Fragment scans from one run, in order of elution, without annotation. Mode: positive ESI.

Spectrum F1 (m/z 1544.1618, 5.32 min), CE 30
[184.073 999]
[86.096 115]
[810.600 85]
[734.569 75]
[125.000 56]
[1544.161 51]

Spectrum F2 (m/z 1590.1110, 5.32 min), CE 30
[361.274 999]
[390.277 579]
[387.290 386]
[362.277 375]
[81.070 320]
[91.054 307]
[95.086 298]
[93.070 257]
[655.563 227]
[119.086 213]
[656.571 202]
[79.054 193]
[105.070 190]
[364.260 161]
[203.180 159]
[609.529 157]
[391.280 150]
[610.528 142]
[109.101 138]
[107.085 130]
[133.101 128]
[292.300 127]
[121.101 125]
[131.085 122]
[388.292 116]
[97.065 113]
[147.117 97]
[83.085 96]
[129.054 92]
[304.196 91]
[750.539 89]
[117.070 86]
[135.116 85]
[184.073 82]
[161.132 47]
[145.101 44]

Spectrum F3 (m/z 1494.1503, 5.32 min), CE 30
[184.073 999]
[86.096 96]
[185.077 69]
[761.588 61]
[734.570 60]
[735.572 56]
[760.585 54]
[125.000 48]

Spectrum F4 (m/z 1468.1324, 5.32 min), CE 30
[184.073 999]
[734.570 201]
[86.096 105]
[1468.131 80]
[125.000 55]

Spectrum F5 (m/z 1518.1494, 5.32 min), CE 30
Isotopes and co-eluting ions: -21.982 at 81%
[184.073 999]
[86.096 116]
[734.569 90]
[784.586 83]
[1518.146 58]
[125.000 58]
[627.534 42]

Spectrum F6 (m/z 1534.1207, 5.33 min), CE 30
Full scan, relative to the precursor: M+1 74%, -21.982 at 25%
[184.073 999]
[810.601 127]
[784.589 87]
[86.097 84]
[125.000 39]
[304.197 31]

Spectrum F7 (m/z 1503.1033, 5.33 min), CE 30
[184.073 999]
[86.096 90]
[734.569 89]
[735.572 79]
[185.077 68]
[362.277 56]
[361.274 56]
[125.000 49]
[769.594 44]
[768.589 41]
[390.276 32]
[391.279 25]

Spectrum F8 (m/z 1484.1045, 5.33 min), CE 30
[184.073 999]
[734.569 189]
[86.096 84]
[125.000 44]

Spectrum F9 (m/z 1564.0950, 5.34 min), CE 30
[361.274 999]
[364.262 351]
[184.073 207]
[655.568 168]
[390.278 165]
[91.054 159]
[81.070 153]
[95.086 131]
[79.054 116]
[203.180 106]
[119.086 100]
[105.070 100]
[266.284 100]
[93.070 97]
[583.507 94]
[107.085 85]
[121.101 74]
[304.223 46]
[629.545 43]
[109.101 42]
[133.101 42]
[387.289 41]
[129.054 40]
[145.101 37]
[269.227 34]
[609.521 34]
[147.117 33]
[97.065 33]
[131.086 32]
[710.893 32]
[724.533 32]
[117.070 30]
[135.117 30]
[279.269 29]
[304.189 26]
[185.076 25]

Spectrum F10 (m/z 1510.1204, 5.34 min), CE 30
[184.073 999]
[760.585 102]
[761.588 98]
[86.096 83]
[185.077 64]
[125.000 44]

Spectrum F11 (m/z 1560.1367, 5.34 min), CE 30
[184.073 999]
[810.603 197]
[86.097 89]
[125.000 43]
[836.611 24]

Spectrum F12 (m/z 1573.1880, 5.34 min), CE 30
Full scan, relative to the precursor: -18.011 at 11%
[184.073 999]
[185.077 149]
[86.096 105]
[1573.189 68]
[125.000 55]
[186.078 55]
[838.625 34]
[735.572 31]
[736.580 27]
[837.616 25]

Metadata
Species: Homo sapiens
Acquired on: Thermo Q Exactive HF hybrid Orbitrap
Time: 12 days
Treatment: fatty acid supplementation
Mass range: highmz
Method: reversed phase C18, positive mode
Genotype: HADHA mutant
Material: iPSC-derived cardiomyocytes
Title: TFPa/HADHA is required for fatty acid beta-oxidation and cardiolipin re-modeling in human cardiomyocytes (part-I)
